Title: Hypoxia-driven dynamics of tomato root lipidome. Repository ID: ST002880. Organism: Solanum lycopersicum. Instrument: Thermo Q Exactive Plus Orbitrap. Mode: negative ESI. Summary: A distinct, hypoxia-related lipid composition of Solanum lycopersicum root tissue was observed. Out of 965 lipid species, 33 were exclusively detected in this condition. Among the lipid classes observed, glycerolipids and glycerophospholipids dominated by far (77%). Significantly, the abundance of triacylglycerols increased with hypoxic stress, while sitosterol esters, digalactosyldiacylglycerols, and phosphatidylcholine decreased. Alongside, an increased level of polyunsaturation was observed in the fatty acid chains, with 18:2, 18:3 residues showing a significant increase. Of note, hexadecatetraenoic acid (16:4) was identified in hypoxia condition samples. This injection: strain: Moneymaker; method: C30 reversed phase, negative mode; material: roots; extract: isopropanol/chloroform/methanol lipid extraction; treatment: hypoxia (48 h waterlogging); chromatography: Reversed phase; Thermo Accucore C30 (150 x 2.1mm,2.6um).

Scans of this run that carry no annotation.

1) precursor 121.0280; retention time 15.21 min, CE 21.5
58.6699 4
60.2360 4
63.4904 3
64.1174 3
70.7912 9
70.7958 19
71.2158 4
71.2222 3
89.3551 3
121.0280 100

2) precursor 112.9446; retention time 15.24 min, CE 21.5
68.9941 100

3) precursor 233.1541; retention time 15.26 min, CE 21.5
66.9837 1
83.0488 2
108.0689 1
132.8977 1
156.9928 1
233.1542 100

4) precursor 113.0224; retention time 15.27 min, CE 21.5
68.9942 100

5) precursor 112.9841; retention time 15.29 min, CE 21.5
68.9942 100
112.9841 10

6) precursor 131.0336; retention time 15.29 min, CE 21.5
78.0678 20
78.0727 21
85.0644 40
87.0436 86
99.9242 36
113.9248 100
131.0338 38

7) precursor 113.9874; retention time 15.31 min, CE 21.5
61.9342 2
68.9942 100
69.9975 87
97.9298 5
113.9872 17

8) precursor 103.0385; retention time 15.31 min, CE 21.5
57.0330 100
59.0486 32
103.0385 31

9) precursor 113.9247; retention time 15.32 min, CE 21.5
62.9734 3
68.9942 100
69.9975 89
97.9298 6
113.9248 41

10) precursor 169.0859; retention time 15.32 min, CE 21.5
71.0484 8
124.1273 6
125.0957 100
132.8407 6
169.0860 33

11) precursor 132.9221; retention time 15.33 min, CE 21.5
100.9319 5
115.9192 100
116.9191 4
132.9220 22

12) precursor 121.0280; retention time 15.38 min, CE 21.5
50.9522 3
57.4581 3
67.2303 3
70.7924 8
70.7968 18
72.7554 3
74.1349 3
101.8494 3
121.0280 100

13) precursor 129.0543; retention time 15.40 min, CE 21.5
70.0225 96
70.0268 100
85.0277 26
91.8697 18

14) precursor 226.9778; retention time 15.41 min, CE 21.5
68.9941 8
70.9455 9
112.9841 100
158.9748 3

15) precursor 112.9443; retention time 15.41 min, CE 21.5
68.9942 100

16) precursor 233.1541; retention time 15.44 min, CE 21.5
83.0487 2
122.0134 2
136.0174 1
200.9403 2
233.1542 100

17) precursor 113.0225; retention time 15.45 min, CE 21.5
68.9941 100

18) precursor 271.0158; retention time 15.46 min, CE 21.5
70.0978 9
71.0318 41
71.0360 18
112.9841 100
136.1234 11
146.8922 10
191.8645 11
223.9445 9

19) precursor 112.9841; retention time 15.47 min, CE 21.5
68.9941 100
112.9841 10

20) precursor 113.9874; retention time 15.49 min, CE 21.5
68.9942 100
69.9975 89
97.9297 6
113.9874 17

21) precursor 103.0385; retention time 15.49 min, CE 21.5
57.0330 100
59.0486 28
100.9251 21
103.0383 41

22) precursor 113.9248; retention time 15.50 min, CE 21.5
59.0488 3
68.9942 100
69.9975 83
97.9297 10
113.9248 65

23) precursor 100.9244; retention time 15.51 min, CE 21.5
70.9011 12
70.9053 4
100.9244 100

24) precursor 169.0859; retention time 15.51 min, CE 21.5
71.0484 7
125.0596 8
125.0957 100
169.0854 32

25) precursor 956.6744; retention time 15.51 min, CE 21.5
82.0589 6
279.2327 69
458.2663 2
476.2802 4
738.5075 100

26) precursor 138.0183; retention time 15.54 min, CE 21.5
94.0284 8
108.0201 6
138.0182 100

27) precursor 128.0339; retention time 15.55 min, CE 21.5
53.5023 9
69.7646 10
70.4476 84
87.8771 11
110.6160 10
115.2272 11
128.0338 100

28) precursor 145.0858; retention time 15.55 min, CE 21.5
83.0487 8
99.0800 4
99.9241 4
100.9321 44
101.0592 7
101.9321 4
115.9192 100
116.9192 10
116.9273 6
145.0855 5

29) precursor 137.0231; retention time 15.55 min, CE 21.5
70.9382 22
70.9402 29
70.9442 67
93.0330 85
93.0443 44
116.8453 20
137.0231 100

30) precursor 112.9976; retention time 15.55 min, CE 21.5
68.9942 100

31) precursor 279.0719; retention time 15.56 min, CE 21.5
50.0448 68
65.9977 61
115.9684 75
129.0175 100
230.2571 68
234.9118 77

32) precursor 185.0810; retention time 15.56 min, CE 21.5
54.0288 9
71.1000 57
78.9634 12
97.0638 10
105.9218 11
123.0798 17
139.8881 11
140.8986 73
141.0908 98
156.8936 100
185.0808 45

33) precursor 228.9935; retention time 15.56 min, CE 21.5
81.9994 12
90.9313 12
112.9843 39
182.9879 100
196.9152 45
208.2376 12

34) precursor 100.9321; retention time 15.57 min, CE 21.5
70.9681 1
100.9320 100

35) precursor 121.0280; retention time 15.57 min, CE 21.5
94.0283 4
118.0007 3
121.0280 100

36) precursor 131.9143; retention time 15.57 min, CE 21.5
52.9120 2
99.9243 11
100.9327 3
115.9192 100
116.9276 3

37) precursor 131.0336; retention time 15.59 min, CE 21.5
85.0643 21
87.0436 71
99.9241 33
113.9248 100
131.0338 49

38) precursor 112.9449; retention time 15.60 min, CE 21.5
68.9942 100

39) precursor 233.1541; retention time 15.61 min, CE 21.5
70.0890 3
70.0931 15
83.0486 3
150.9037 1
159.0654 2
188.9417 3
233.1542 100

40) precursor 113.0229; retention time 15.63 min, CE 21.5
68.9942 100
